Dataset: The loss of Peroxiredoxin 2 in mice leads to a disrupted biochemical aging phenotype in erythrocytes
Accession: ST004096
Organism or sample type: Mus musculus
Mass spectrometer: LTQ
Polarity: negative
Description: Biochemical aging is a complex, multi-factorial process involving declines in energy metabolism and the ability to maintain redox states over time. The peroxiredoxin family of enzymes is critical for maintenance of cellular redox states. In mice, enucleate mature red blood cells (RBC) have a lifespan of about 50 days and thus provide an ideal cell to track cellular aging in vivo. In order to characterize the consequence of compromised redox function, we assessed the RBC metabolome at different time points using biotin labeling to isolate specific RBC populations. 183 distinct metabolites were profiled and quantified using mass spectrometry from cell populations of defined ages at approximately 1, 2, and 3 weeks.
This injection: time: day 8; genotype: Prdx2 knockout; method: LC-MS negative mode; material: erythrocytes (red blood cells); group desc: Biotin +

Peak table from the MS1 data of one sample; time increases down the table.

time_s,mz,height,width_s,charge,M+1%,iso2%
352,377.4,2.8e3,6,-,-,-
352,218.1,2.1e3,4,-,-,-
353,329.4,1.2e4,3,-,-,-
353,300.5,7.1e3,5,-,-,-
353,481.3,6.8e3,5,-,-,-
353,805.5,5.3e3,6,-,-,-
353,394.3,4.9e3,4,-,-,-
353,610.2,4.8e3,5,-,-,-
353,590.3,4.0e3,3,-,-,-
353,864.4,3.7e3,3,-,-,-
353,321.5,3.3e3,8,-,-,-
353,457.3,3.1e3,5,-,-,-
353,625.0,3.0e3,3,-,-,-
353,224.2,2.8e3,6,-,-,-
353,695.1,8.2e3,6,-,-,-
353,411.3,7.3e3,7,-,-,-
353,636.6,6.8e3,14,-,-,-
353,413.1,6.5e3,3,-,-,-
353,379.2,5.7e3,2,-,-,-
353,870.5,4.9e3,6,1,82,-
353,702.4,4.1e3,4,-,-,-
353,676.5,4.1e3,3,-,-,-
353,849.2,3.4e3,6,-,-,-
353,376.3,3.1e3,4,-,-,-
353,829.7,2.8e3,5,-,-,-
353,240.2,2.7e3,10,-,-,-
353,216.2,2.3e3,5,-,-,-
354,858.4,9.8e3,6,-,-,-
354,794.4,9.8e3,8,-,-,-
354,650.7,8.8e3,22,-,-,-
354,570.1,7.9e3,3,1,41,-
354,197.2,7.5e3,16,-,-,-
354,341.4,6.4e3,16,-,-,-
354,356.4,6.2e3,2,-,-,-
354,280.3,6.2e3,5,-,-,-
354,596.5,6.0e3,2,-,-,-
354,664.9,5.4e3,4,-,-,-
354,557.3,5.0e3,3,-,-,-
354,562.6,4.7e3,3,-,-,-
354,400.6,4.7e3,3,-,-,-
354,441.3,4.5e3,5,-,-,-
354,458.4,3.4e3,3,-,-,-
354,745.5,2.9e3,5,-,-,-
354,824.5,2.7e3,3,-,-,-
354,521.6,2.2e3,5,-,-,-
354,915.6,2.1e3,5,-,-,-
354,524.7,9.0e3,2,-,-,-
354,291.3,6.1e3,11,-,-,-
354,595.7,5.0e3,3,-,-,-
354,597.1,3.9e3,3,-,-,-
354,508.3,3.9e3,2,-,-,-
354,541.8,3.5e3,2,-,-,-
354,485.4,3.3e3,6,-,-,-
354,890.3,3.2e3,4,-,-,-
354,538.6,3.0e3,2,-,-,-
355,518.5,9.4e3,35,-,-,-
355,836.9,7.9e3,4,-,-,-
355,556.3,7.3e3,3,-,-,-
355,813.5,6.2e3,7,-,-,-
355,263.2,5.3e3,4,-,-,-
355,870.0,4.8e3,5,-,-,-
355,555.5,4.4e3,5,-,-,-
355,438.4,3.7e3,9,-,-,-
355,670.4,3.4e3,2,-,-,-
355,422.4,3.2e3,5,-,-,-
355,542.8,2.9e3,3,-,-,-
355,200.2,8.4e3,33,-,-,-
355,463.6,7.2e3,4,-,-,-
355,720.6,7.1e3,2,-,-,-
355,694.4,6.5e3,4,-,-,-
355,301.3,5.1e3,8,-,-,-
355,661.6,4.7e3,17,-,-,-
355,884.1,4.3e3,5,-,-,-
355,272.3,3.8e3,11,-,-,-
355,275.1,3.7e3,4,-,-,-
355,693.3,3.5e3,4,-,-,-
355,687.4,2.5e3,9,-,-,-
355,569.4,2.2e3,3,-,-,-
355,701.4,1.9e3,2,-,-,-
355,420.6,9.3e3,19,-,-,-
355,399.1,9.1e3,11,-,-,-
355,695.5,8.4e3,3,-,-,-
355,505.1,5.1e3,5,-,-,-
355,354.7,4.7e3,5,-,-,-
355,302.3,4.0e3,6,-,-,-
355,389.2,3.8e3,6,-,-,-
355,675.7,3.2e3,3,-,-,-
355,388.4,3.0e3,2,-,-,-
355,535.7,2.4e3,5,-,-,-
355,453.5,2.3e3,4,-,-,-
356,723.5,5.7e3,8,-,-,-
356,391.4,5.3e3,2,-,-,-
356,708.5,4.0e3,3,-,-,-
356,377.3,3.8e3,4,-,-,-
356,335.3,2.7e3,3,-,-,-
356,549.6,2.5e3,3,-,-,-
356,460.4,9.8e3,4,-,-,-
356,462.4,7.7e3,4,-,-,-
356,520.6,5.4e3,12,-,-,-
356,390.4,2.8e3,3,-,-,-
356,902.8,2.6e3,3,-,-,-
356,468.5,2.5e3,5,-,-,-
357,250.3,1.1e4,8,-,-,-
357,477.6,4.9e3,3,-,-,-
357,722.4,4.7e3,4,-,-,-
357,140.3,4.6e3,9,-,-,-
357,268.3,3.9e3,8,-,-,-
357,288.7,3.5e3,2,-,-,-
357,618.4,2.0e3,2,-,-,-
357,665.8,9.2e3,3,-,-,-
357,819.3,6.7e3,3,-,-,-
357,724.5,5.9e3,5,-,-,-
357,337.4,5.6e3,3,-,-,-
357,722.7,4.9e3,7,-,-,-
357,752.5,3.2e3,3,-,-,-
357,266.3,2.8e3,17,-,-,-
357,627.4,2.8e3,6,-,-,-
357,156.2,2.7e3,4,-,-,-
358,519.5,6.7e3,16,-,-,-
358,176.2,5.5e3,8,-,-,-
358,840.4,4.9e3,12,-,-,-
358,696.6,4.6e3,10,-,-,-
358,676.8,4.5e3,4,-,-,-
358,221.6,4.2e3,3,-,-,-
358,437.6,3.8e3,5,-,-,-
358,414.4,3.5e3,2,-,-,-
358,854.0,3.4e3,3,-,-,-
358,715.6,2.9e3,6,-,-,-
358,665.4,8.0e3,4,-,-,-
358,611.9,6.2e3,3,1,49,-
358,830.3,6.1e3,11,-,-,-
358,322.4,3.5e3,3,-,-,-
358,787.7,3.5e3,8,-,-,-
358,412.5,3.0e3,2,-,-,-
358,216.2,2.9e3,4,-,-,-
358,587.3,2.2e3,4,-,-,-
358,314.3,8.2e3,5,-,-,-
358,638.6,5.1e3,3,-,-,-
358,429.5,4.2e3,8,-,-,-
358,430.5,4.0e3,5,-,-,-
358,292.3,3.6e3,6,-,-,-
359,251.3,6.5e3,10,-,-,-
359,309.2,6.0e3,3,-,-,-
359,721.6,5.9e3,13,-,-,-
359,413.5,5.2e3,3,-,-,-
359,855.4,4.3e3,8,-,-,-
359,684.6,4.1e3,4,-,-,-
359,296.4,3.9e3,15,-,-,-
359,443.2,3.7e3,3,-,-,-
359,677.6,3.6e3,13,-,-,-
359,594.5,3.4e3,6,-,-,-
359,878.7,3.4e3,8,-,-,-
359,699.3,3.3e3,5,-,-,-
359,566.5,3.1e3,5,-,-,-
359,719.6,1.2e4,9,-,-,-
359,843.8,8.5e3,3,-,-,-
359,242.3,7.7e3,26,-,-,-
359,709.4,6.1e3,5,-,-,-
359,382.5,5.2e3,17,-,-,-
359,369.5,4.9e3,1,-,-,-
359,442.3,4.5e3,5,-,-,-
359,583.6,4.3e3,2,-,-,-
359,777.5,3.9e3,5,-,-,-
359,246.2,3.1e3,2,-,-,-
359,909.7,2.1e3,4,-,-,-
360,368.4,8.6e3,4,-,-,-
360,653.7,7.0e3,13,-,-,-
360,322.9,4.5e3,3,-,-,-
360,664.8,4.2e3,2,-,-,-
360,908.1,3.9e3,2,1,91,-
360,869.3,3.6e3,7,-,-,-
360,930.1,3.0e3,6,-,-,-
360,894.0,2.7e3,5,-,-,-
360,841.4,2.1e3,4,-,-,-
360,822.3,1.2e4,13,-,-,-
360,373.1,1.2e4,16,-,-,-
360,866.1,1.2e4,10,1,64,-
360,328.7,9.1e3,15,-,-,-
360,881.9,9.0e3,2,-,-,-
360,689.7,8.3e3,9,-,-,-
360,856.1,7.3e3,7,-,-,-
360,421.4,7.1e3,7,-,-,-
360,678.7,4.3e3,5,-,-,-
360,775.6,3.9e3,3,-,-,-
360,553.5,3.6e3,2,-,-,-
360,703.0,3.4e3,2,-,-,-
360,224.1,3.4e3,5,-,-,-
360,520.3,3.3e3,5,-,-,-
360,449.5,3.1e3,4,-,-,-
360,258.3,2.7e3,9,-,-,-
360,359.4,1.1e4,3,-,-,-
360,152.2,1.0e4,46,-,-,-
360,499.9,9.1e3,3,-,-,-
360,539.4,8.0e3,4,-,-,-
360,796.4,6.7e3,5,-,-,-
360,500.8,6.6e3,4,-,-,-
360,326.4,6.5e3,17,-,-,-
360,731.6,6.4e3,16,-,-,-
360,637.6,6.0e3,6,-,-,-
360,340.5,5.7e3,5,-,-,-
360,455.4,5.3e3,4,-,-,-
360,850.2,4.6e3,8,-,-,-
360,554.7,4.1e3,3,-,-,-
360,387.1,3.9e3,6,-,-,-
360,640.4,3.3e3,8,-,-,-
360,260.2,2.6e3,4,-,-,-
361,395.4,1.1e4,5,-,-,-
361,506.4,1.0e4,9,-,-,-
361,391.9,8.7e3,5,-,-,-
361,400.7,8.3e3,5,-,-,-
361,357.2,6.1e3,7,-,-,-
361,744.6,5.5e3,11,-,-,-
361,388.7,4.1e3,2,-,-,-
361,691.9,3.9e3,4,-,-,-
361,889.4,3.7e3,5,-,-,-
361,451.5,3.5e3,2,-,-,-
361,754.7,3.4e3,6,-,-,-
361,596.4,3.4e3,4,-,-,-
361,236.4,2.7e3,4,-,-,-
361,222.2,2.6e3,3,-,-,-
361,110.2,2.4e3,14,-,-,-
361,399.6,8.1e3,3,-,-,-
361,883.2,7.2e3,5,1,66,-
361,694.9,6.7e3,3,-,-,-
361,582.6,6.3e3,8,-,-,-
361,142.3,5.5e3,7,-,-,-
361,431.4,5.5e3,15,-,-,-
361,371.1,4.6e3,4,-,-,-
361,707.6,4.3e3,8,-,-,-
361,486.7,3.5e3,5,-,-,-
361,687.6,3.1e3,5,-,-,-
361,711.2,2.7e3,3,-,-,-
362,132.3,1.0e4,12,-,-,-
362,212.2,8.2e3,20,-,-,-
362,373.4,7.0e3,4,-,-,-
362,808.6,6.5e3,4,-,-,-
362,716.7,6.5e3,3,-,-,-
362,193.2,6.0e3,4,-,-,-
362,225.2,5.3e3,6,-,-,-
362,695.3,4.8e3,5,-,-,-
362,195.2,4.7e3,13,-,-,-
362,690.2,4.7e3,4,-,-,-
362,504.3,3.2e3,6,-,-,-
362,750.1,3.1e3,4,-,-,-
362,370.5,3.1e3,3,-,-,-
362,477.3,3.1e3,4,-,-,-
362,491.2,3.1e3,5,-,-,-
362,337.1,2.5e3,3,-,-,-
362,676.5,2.1e3,4,-,-,-
362,398.7,1.0e4,11,-,-,-
362,407.7,7.8e3,11,-,-,-
362,505.5,7.0e3,8,-,-,-
362,507.5,6.0e3,19,-,-,-
362,478.3,5.6e3,3,-,-,-
362,693.9,5.5e3,5,-,-,-
362,786.5,5.5e3,6,-,-,-
362,374.6,4.6e3,3,-,-,-
362,633.8,4.3e3,5,-,-,-
362,465.7,4.3e3,4,-,-,-
362,440.4,4.0e3,5,-,-,-
362,217.1,3.8e3,24,-,-,-
362,870.1,3.8e3,8,-,-,-
362,321.4,3.1e3,5,-,-,-
362,457.0,3.1e3,5,-,-,-
362,703.6,2.5e3,6,-,-,-
362,287.5,2.5e3,3,-,-,-
362,361.2,1.9e3,3,-,-,-
363,209.1,8.0e3,21,-,-,-
363,415.3,5.9e3,14,-,-,-
363,341.4,5.7e3,12,-,-,-
363,456.3,5.5e3,8,-,-,-
363,863.1,5.1e3,9,-,-,-
363,691.1,4.0e3,2,-,-,-
363,508.4,3.8e3,12,-,-,-
363,307.2,3.6e3,5,-,-,-
363,479.2,3.5e3,5,-,-,-
363,624.6,3.2e3,8,-,-,-
363,538.4,2.8e3,2,-,-,-
363,769.6,2.2e3,4,-,-,-
363,857.4,1.2e4,3,-,-,-
363,806.3,1.0e4,11,-,-,-
363,807.7,9.8e3,3,-,-,-
363,412.3,5.0e3,7,-,-,-
363,408.5,4.0e3,3,-,-,-
363,216.3,3.1e3,8,-,-,-
363,495.6,2.7e3,4,-,-,-
363,363.4,2.7e3,7,-,-,-
363,683.2,2.6e3,6,-,-,-
363,144.3,9.7e3,19,-,-,-
363,659.6,7.8e3,21,-,-,-
363,413.2,5.1e3,7,-,-,-
363,380.4,3.6e3,10,-,-,-
363,235.2,3.4e3,11,-,-,-
363,853.7,2.7e3,5,-,-,-
363,443.7,2.1e3,4,-,-,-
364,763.5,1.1e4,9,-,-,-
364,109.1,8.8e3,35,-,-,-
364,693.4,7.3e3,4,-,-,-
364,262.3,6.1e3,7,-,-,-
364,452.4,5.2e3,3,-,-,-
364,768.5,5.2e3,7,-,-,-
364,903.7,4.5e3,8,-,-,-
364,385.0,4.4e3,5,-,-,-
364,226.6,4.1e3,4,-,-,-
364,824.2,3.5e3,5,-,-,-
364,310.3,3.3e3,5,-,-,-
364,422.5,3.3e3,6,-,-,-
364,338.6,1.1e4,4,-,-,-
364,259.2,7.9e3,4,-,-,-
364,267.4,5.9e3,6,-,-,-
364,476.4,5.2e3,3,-,-,-
364,639.3,5.0e3,4,-,-,-
364,194.3,4.7e3,22,-,-,-
364,714.4,4.6e3,7,-,-,-
364,453.5,4.4e3,6,-,-,-
364,204.4,4.3e3,8,-,-,-
364,391.4,3.8e3,3,-,-,-
364,218.1,3.6e3,5,-,-,-
364,471.5,3.4e3,4,-,-,-
364,841.6,3.4e3,3,-,-,-
364,583.7,3.2e3,4,-,-,-
364,322.5,3.1e3,3,-,-,-
364,386.2,2.8e3,7,-,-,-
365,595.8,8.7e3,3,1,43,-
365,353.3,7.5e3,10,-,-,-
365,692.8,4.8e3,8,-,-,-
365,807.4,4.8e3,6,-,-,-
365,126.2,4.5e3,13,-,-,-
365,780.1,2.7e3,3,-,-,-
365,362.8,2.0e3,3,-,-,-
365,495.2,1.9e3,2,-,-,-
365,753.7,1.4e3,3,-,-,-
365,270.4,6.6e3,16,-,-,-
365,479.5,6.4e3,10,-,-,-
365,680.5,5.5e3,3,-,-,-
365,354.4,5.1e3,12,-,-,-
365,795.2,3.9e3,11,-,-,-
365,745.5,3.5e3,5,-,-,-
365,752.3,3.4e3,4,-,-,-
365,337.5,3.2e3,5,-,-,-
366,182.2,1.1e4,47,-,-,-
366,645.7,8.7e3,8,-,-,-
366,397.5,7.9e3,4,-,-,-
366,694.7,7.2e3,6,1,56,-
366,353.9,7.1e3,2,-,-,-
366,708.2,5.1e3,2,-,-,-
366,907.8,4.7e3,10,-,-,-
366,268.4,3.7e3,3,-,-,-
366,156.2,3.1e3,14,-,-,-
366,427.4,2.9e3,14,-,-,-
366,591.4,2.7e3,3,-,-,-
366,710.6,2.2e3,3,-,-,-
366,408.2,2.2e3,3,-,-,-
366,378.2,2.2e3,4,-,-,-
366,742.5,1.8e3,3,-,-,-
366,844.2,1.0e4,19,-,-,-
366,680.0,9.2e3,11,-,-,-
366,264.3,8.1e3,8,-,-,-
366,666.6,7.8e3,3,-,-,-
366,393.2,5.7e3,5,-,-,-
366,433.5,4.0e3,11,-,-,-
366,707.1,3.8e3,7,-,-,-
366,619.8,3.7e3,4,-,-,-
366,478.5,3.7e3,16,-,-,-
366,463.2,3.5e3,5,-,-,-
366,358.4,3.5e3,4,-,-,-
366,903.5,3.1e3,2,-,-,-
366,850.2,3.1e3,9,-,-,-
366,234.2,2.9e3,24,-,-,-
366,414.1,2.9e3,5,-,-,-
366,843.1,2.9e3,3,-,-,-
366,275.1,2.8e3,6,-,-,-
366,701.3,2.4e3,5,-,-,-
366,644.6,1.1e4,9,-,-,-
366,610.6,7.0e3,6,-,-,-
366,475.3,6.5e3,5,-,-,-
366,300.4,5.1e3,11,-,-,-
366,340.3,3.8e3,11,-,-,-
366,701.7,3.3e3,9,-,-,-
366,715.5,3.1e3,10,-,-,-
366,705.0,3.0e3,5,-,-,-
366,536.2,2.9e3,4,-,-,-
366,705.7,2.7e3,3,-,-,-
367,381.4,1.0e4,8,-,-,-
367,804.6,9.5e3,11,-,-,-
367,328.5,8.3e3,8,-,-,-
367,805.4,8.0e3,4,-,-,-
367,867.5,7.9e3,4,-,-,-
367,476.8,5.4e3,3,-,-,-
367,464.6,5.0e3,3,-,-,-
367,386.7,4.9e3,4,-,-,-
367,451.3,4.2e3,7,-,-,-
367,702.7,3.8e3,8,-,-,-
367,639.8,2.7e3,5,-,-,-
367,566.6,2.6e3,5,-,-,-
367,458.6,2.6e3,6,-,-,-
367,257.3,6.8e3,6,-,-,-
367,128.2,6.1e3,18,-,-,-
367,688.8,5.8e3,3,-,-,-
367,663.8,4.9e3,12,-,-,-
